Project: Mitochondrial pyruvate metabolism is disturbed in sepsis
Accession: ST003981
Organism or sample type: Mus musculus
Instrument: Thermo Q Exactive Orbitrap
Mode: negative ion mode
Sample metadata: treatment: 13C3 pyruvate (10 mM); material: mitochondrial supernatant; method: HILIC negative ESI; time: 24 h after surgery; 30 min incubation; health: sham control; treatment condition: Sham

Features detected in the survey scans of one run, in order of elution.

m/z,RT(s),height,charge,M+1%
433.306,1796,2.1e6,1,30
297.253,1796,6.6e5,-,-
429.332,1796,4.5e5,-,-
437.337,1796,4.0e5,-,-
372.274,1796,3.8e5,-,-
296.221,1796,2.6e6,1,20
461.151,1796,2.5e6,-,-
415.259,1796,4.7e5,-,-
402.285,1796,4.4e5,-,-
475.353,1796,4.2e5,-,-
90.733,1796,3.3e5,-,-
440.348,1796,3.2e5,-,-
397.306,1797,2.0e6,1,29
485.359,1797,1.5e6,1,29
492.380,1797,4.2e5,-,-
212.070,1798,4.6e5,-,-
511.375,1798,3.6e5,-,-
214.079,1798,3.4e5,-,-
463.148,1799,3.4e5,-,-
435.322,1799,3.1e5,-,-
347.268,1799,4.6e5,-,-
462.151,1800,4.3e5,-,-
337.203,1800,5.1e6,1,17
467.348,1800,1.7e6,1,28
407.326,1800,1.1e6,-,-
225.185,1800,4.7e5,-,-
213.074,1800,4.4e5,-,-
294.206,1800,3.4e5,-,-
335.269,1800,3.0e5,-,-
299.258,1801,1.3e6,1,17
550.458,1801,1.1e6,1,35
361.247,1801,5.5e5,-,-
542.453,1801,4.8e5,-,-
519.344,1801,3.0e5,-,-
475.167,1801,3.3e5,-,-
212.080,1803,4.1e5,-,-
342.263,1803,1.3e6,1,19
403.295,1803,3.9e5,-,-
470.359,1803,3.3e5,-,-
271.227,1804,3.0e6,-,-
483.343,1804,1.0e6,1,29
393.284,1804,5.0e5,-,-
334.285,1804,4.3e5,-,-
500.370,1804,3.9e5,-,-
213.185,1805,9.9e5,-,-
377.271,1805,8.6e5,-,-
424.305,1805,5.0e5,-,-
184.134,1805,3.1e5,-,-
408.330,1805,3.0e5,-,-
380.279,1806,6.2e6,1,25
272.230,1806,4.9e5,-,-
213.074,1806,4.5e5,-,-
531.317,1806,4.2e5,-,-
320.258,1806,3.9e5,-,-
505.301,1807,9.0e5,-,-
284.222,1807,9.9e6,1,17
339.198,1808,5.4e6,1,20
399.358,1808,3.7e5,-,-
368.279,1808,1.1e6,-,-
512.443,1808,5.3e5,-,-
449.337,1808,4.7e5,-,-
299.232,1809,3.4e6,1,18
376.269,1809,2.0e6,-,-
818.581,1809,1.2e6,-,-
385.342,1809,5.8e5,-,-
326.268,1809,4.2e5,-,-
459.343,1809,3.5e5,-,-
395.326,1809,3.2e5,-,-
381.230,1810,3.3e6,1,20
429.296,1810,1.3e6,1,24
470.396,1810,3.6e5,-,-
369.274,1810,2.7e6,-,-
90.733,1810,3.9e5,-,-
484.375,1810,3.5e5,-,-
653.301,1811,3.9e5,-,-
476.385,1811,3.2e5,-,-
366.274,1811,3.0e5,-,-
351.252,1812,1.1e6,1,25
392.290,1813,2.7e6,1,10
386.289,1813,1.5e6,1,24
376.261,1814,1.1e6,-,-
405.286,1814,1.1e6,1,20
406.295,1814,3.8e5,-,-
142.124,1814,4.4e6,1,9
197.154,1814,1.8e6,-,-
405.310,1814,6.3e5,-,-
340.284,1814,5.9e5,-,-
378.258,1814,4.4e5,-,-
486.427,1814,3.4e5,-,-
366.282,1814,3.3e5,-,-
424.352,1815,4.1e5,-,-
425.256,1815,2.1e6,-,-
388.284,1815,5.1e5,-,-
493.328,1816,3.8e5,-,-
382.269,1816,3.4e5,-,-
430.364,1817,2.7e6,-,-
393.310,1817,1.8e6,1,24
319.226,1817,1.3e6,1,24
426.260,1817,4.7e5,-,-
425.345,1817,3.2e5,-,-
341.279,1818,4.6e5,-,-
407.299,1818,3.4e5,-,-
370.342,1818,7.7e5,-,-
384.252,1818,3.4e5,-,-
345.192,1819,7.1e5,-,-
478.328,1819,6.0e5,-,-
418.306,1819,5.5e5,-,-
487.353,1819,5.3e5,-,-
469.283,1819,1.1e6,1,23
251.201,1820,1.3e6,1,18
431.312,1820,1.2e6,-,-
431.367,1820,6.3e5,-,-
437.337,1822,3.0e5,-,-
114.092,1822,1.7e6,-,-
304.227,1822,7.8e5,-,-
239.201,1822,6.2e5,-,-
361.185,1822,5.1e5,-,-
213.074,1822,4.8e5,-,-
158.119,1823,7.6e6,-,-
513.310,1823,6.5e5,-,-
86.061,1823,3.3e5,-,-
301.164,1823,3.3e5,-,-
196.170,1824,1.9e6,-,-
496.411,1825,1.7e6,-,-
254.175,1825,4.1e5,-,-
497.322,1825,3.1e5,-,-
556.470,1825,3.9e5,-,-
220.146,1825,3.1e5,-,-
368.326,1826,2.8e6,1,24
416.300,1826,1.7e6,-,-
346.248,1826,1.7e6,1,19
391.272,1826,1.4e6,-,-
406.270,1826,1.2e6,1,24
321.209,1826,5.0e5,-,-
393.268,1826,4.2e5,-,-
404.304,1826,4.0e5,-,-
428.348,1826,4.9e6,1,23
397.306,1826,1.4e6,-,-
272.222,1826,7.2e5,-,-
497.415,1826,5.8e5,-,-
311.269,1826,3.5e5,-,-
402.304,1827,4.3e5,-,-
417.304,1827,4.1e5,-,-
353.315,1828,6.3e5,-,-
227.212,1829,7.1e6,1,13
427.317,1829,6.6e6,1,25
401.301,1829,1.9e6,-,-
413.337,1829,1.5e6,1,28
403.272,1829,8.6e5,-,-
254.370,1829,2.9e6,-,-
139.076,1829,1.0e6,-,-
366.311,1829,4.6e5,-,-
471.343,1829,4.0e5,-,-
212.080,1829,3.9e5,-,-
332.269,1829,3.0e5,-,-
417.322,1830,6.5e5,-,-
443.311,1831,3.6e5,-,-
512.407,1831,3.6e5,-,-
398.309,1831,3.5e5,-,-
413.373,1832,5.9e6,1,26
295.238,1832,3.1e5,-,-
240.233,1833,1.0e6,1,23
248.201,1833,9.2e5,-,-
586.646,1834,3.5e5,-,-
335.269,1834,3.2e5,-,-
283.238,1835,4.8e6,1,17
314.391,1835,5.1e5,-,-
252.358,1835,1.8e6,-,-
501.354,1836,8.8e5,1,31
349.284,1836,3.2e5,-,-
509.359,1836,3.1e5,-,-
422.309,1836,3.0e5,-,-
340.283,1837,5.9e5,-,-
256.377,1837,4.7e5,-,-
457.327,1837,3.4e5,-,-
526.459,1837,2.2e6,-,-
426.369,1837,6.3e5,-,-
484.411,1837,3.0e5,-,-
405.303,1838,6.7e6,-,-
353.279,1838,1.6e6,1,24
415.352,1838,6.4e5,-,-
425.345,1838,5.0e5,-,-
497.359,1838,3.4e5,-,-
254.377,1838,3.3e5,-,-
485.322,1838,3.2e5,-,-
527.462,1839,6.9e5,-,-
452.337,1839,3.6e5,-,-
408.358,1840,9.1e5,1,28
227.201,1841,8.3e6,1,16
424.342,1841,1.9e6,-,-
486.390,1841,8.8e5,-,-
364.320,1841,4.3e5,-,-
481.364,1841,3.0e5,-,-
172.098,1841,3.3e6,1,10
338.268,1842,7.1e5,-,-
454.372,1842,3.5e5,-,-
212.070,1842,5.1e5,-,-
369.274,1844,1.7e6,1,24
417.332,1844,2.9e6,-,-
499.338,1844,7.5e5,1,32
285.253,1844,3.9e5,-,-
241.217,1845,1.4e6,1,17
212.080,1845,4.7e5,-,-
403.316,1846,9.7e5,-,-
423.358,1846,7.7e5,1,27
353.268,1846,7.3e5,1,24
418.335,1846,6.7e5,-,-
465.406,1846,5.0e5,-,-
483.380,1847,2.9e6,1,29
406.306,1848,1.4e6,-,-
355.294,1849,7.2e6,1,21
318.242,1849,4.2e6,1,21
254.248,1849,2.9e6,1,17
239.059,1849,4.3e5,-,-
759.663,1849,3.2e5,-,-
554.454,1849,4.0e5,-,-
489.277,1849,3.2e5,-,-
530.369,1850,7.0e5,-,-
519.380,1850,3.8e5,-,-
382.294,1850,3.6e6,1,23
324.253,1850,5.0e5,-,-
299.269,1851,1.4e6,1,21
384.321,1852,9.2e5,1,25
286.237,1852,6.4e5,-,-
322.273,1852,5.9e5,-,-
409.342,1853,1.2e6,1,23
407.326,1853,9.7e5,-,-
473.282,1854,5.1e6,1,33
412.269,1854,3.3e5,-,-
444.343,1854,1.6e6,1,21
283.274,1854,5.0e5,-,-
212.080,1854,3.9e5,-,-
468.380,1855,1.4e6,-,-
411.358,1855,3.8e5,-,-
479.348,1856,3.4e5,-,-
299.200,1856,3.0e5,-,-
343.294,1857,3.1e5,-,-
359.289,1857,1.3e6,1,21
225.197,1858,5.8e5,-,-
341.315,1858,4.1e5,-,-
469.383,1858,3.6e5,-,-
471.380,1858,7.5e5,1,26
486.427,1858,4.7e5,-,-
299.258,1859,3.1e5,-,-
254.220,1860,8.6e5,-,-
382.342,1860,3.5e5,-,-
439.353,1860,3.4e5,-,-
401.337,1861,1.9e6,1,27
442.364,1861,6.4e5,-,-
481.400,1861,5.0e5,-,-
455.348,1861,1.1e6,1,28
253.216,1862,4.8e6,-,-
388.295,1862,6.4e5,-,-
323.269,1862,4.0e5,-,-
317.210,1862,3.9e5,-,-
414.285,1863,3.7e5,-,-
372.274,1863,3.4e5,-,-
397.306,1865,1.3e6,1,24
383.173,1865,4.7e6,1,11
314.268,1865,7.3e5,-,-
312.253,1865,4.9e5,-,-
469.400,1865,4.3e5,-,-
448.317,1866,7.5e5,-,-
384.172,1866,4.7e5,-,-
528.474,1867,1.0e6,-,-
376.320,1867,8.0e5,-,-
323.152,1868,1.1e6,-,-
212.080,1869,4.5e5,-,-
147.030,1869,3.4e5,-,-
432.383,1871,3.3e5,-,-
125.097,1871,6.7e5,-,-
254.248,1873,4.3e6,1,18
415.352,1874,4.7e5,-,-
497.395,1874,3.3e5,-,-
241.216,1875,3.7e6,1,19
564.475,1875,4.6e5,-,-
556.386,1876,9.8e5,1,38
399.358,1876,3.8e5,-,-
529.478,1877,3.7e5,-,-
439.317,1878,1.4e6,-,-
459.379,1879,1.2e6,-,-
454.353,1879,5.7e5,1,35
507.380,1879,3.8e5,-,-
436.353,1879,3.4e5,-,-
476.277,1879,5.3e5,-,-
269.259,1880,6.5e5,-,-
447.343,1880,6.3e5,-,-
445.363,1880,4.5e5,-,-
440.320,1880,4.1e5,-,-
267.243,1881,2.8e6,1,16
425.337,1881,2.4e6,1,25
340.303,1882,5.1e5,-,-
387.321,1883,6.7e6,1,22
411.321,1883,8.3e5,-,-
341.279,1883,7.8e5,-,-
373.305,1883,4.5e5,-,-
472.375,1883,4.3e5,-,-
493.364,1883,1.5e6,-,-
327.300,1883,7.4e5,1,23
557.437,1883,4.1e5,-,-
357.310,1883,3.4e5,-,-
212.080,1884,4.2e5,-,-
532.388,1884,4.0e5,-,-
171.122,1884,4.0e5,-,-
468.352,1884,3.3e5,-,-
381.310,1884,3.2e5,-,-
279.232,1885,9.5e6,1,18
337.284,1885,3.2e6,1,21
339.299,1885,2.5e6,-,-
170.118,1886,3.8e6,-,-
494.367,1886,4.2e5,-,-
482.395,1886,3.2e5,-,-
542.417,1886,3.1e5,-,-
556.433,1887,1.2e6,-,-
467.348,1887,1.2e6,-,-
413.337,1887,6.5e5,-,-
212.080,1887,4.5e5,-,-
443.348,1887,9.9e5,-,-
422.374,1888,3.1e5,-,-
408.310,1888,3.7e5,-,-
510.427,1888,3.4e5,-,-
396.310,1888,3.1e5,-,-
462.333,1890,8.7e5,1,30
469.437,1890,7.4e5,1,38
369.274,1891,7.6e5,1,25
402.311,1891,6.7e5,-,-
212.070,1891,6.1e5,-,-
311.294,1894,3.2e5,-,-
326.268,1894,3.2e6,1,20
818.582,1894,2.0e6,-,-
212.080,1894,4.4e5,-,-
386.289,1895,2.0e6,1,21
430.364,1895,6.6e5,-,-
457.363,1895,3.6e6,1,28
578.490,1896,5.1e5,1,41
130.944,1896,9.4e6,-,-
100.934,1896,5.8e6,-,-
433.319,1896,3.9e5,-,-
469.364,1897,2.8e6,1,31
379.339,1897,1.7e6,-,-
283.238,1897,1.1e6,1,17
414.313,1897,5.7e5,-,-
147.030,1897,3.9e5,-,-
540.401,1897,3.2e5,-,-
440.364,1898,1.3e6,-,-
425.345,1898,5.0e5,-,-
525.427,1898,3.5e5,-,-
818.586,1899,2.0e6,-,-
378.336,1900,6.6e6,-,-
424.342,1900,1.8e6,-,-
465.405,1900,3.6e5,-,-
267.232,1900,3.6e5,-,-
388.305,1901,3.5e5,-,-
509.359,1901,3.5e5,-,-
354.310,1902,4.6e5,-,-
482.404,1902,3.6e5,-,-
470.396,1903,4.2e5,-,-
414.332,1904,6.9e5,-,-
220.206,1905,4.6e5,-,-
460.382,1905,3.7e5,-,-
455.384,1905,8.0e6,1,28
367.295,1905,3.4e5,-,-
431.340,1905,3.1e5,-,-
413.289,1906,3.6e5,-,-
695.311,1907,1.4e6,1,41
255.221,1907,3.0e5,-,-
483.416,1907,5.1e5,-,-
238.217,1909,7.6e5,-,-
255.223,1909,6.6e5,-,-
212.080,1909,4.5e5,-,-
447.343,1909,3.8e5,-,-
255.225,1910,1.2e6,-,-
463.353,1910,3.3e5,-,-
413.373,1910,4.5e5,-,-
314.268,1910,3.9e5,-,-
212.080,1910,3.8e5,-,-
838.557,1911,8.4e5,-,-
598.516,1911,3.0e5,-,-
601.523,1911,6.1e5,1,42
634.577,1911,5.7e5,1,49
354.263,1911,5.5e5,-,-
1012.788,1911,5.3e5,1,73
651.604,1911,3.6e5,-,-
147.030,1911,3.2e5,-,-
411.358,1911,3.2e5,-,-
511.473,1912,1.7e6,1,32
355.294,1913,4.8e6,1,22
867.592,1913,8.4e5,-,-
315.252,1913,5.5e5,-,-
588.511,1913,5.3e5,-,-
301.237,1913,4.8e5,-,-
239.059,1913,3.1e5,-,-
398.290,1913,3.2e5,-,-
256.228,1913,3.0e5,-,-
257.239,1914,2.9e6,1,5
701.593,1915,5.6e5,1,46
554.417,1915,3.5e5,-,-
890.588,1915,1.0e6,-,-
255.245,1916,3.0e5,-,-
337.234,1917,3.1e5,-,-
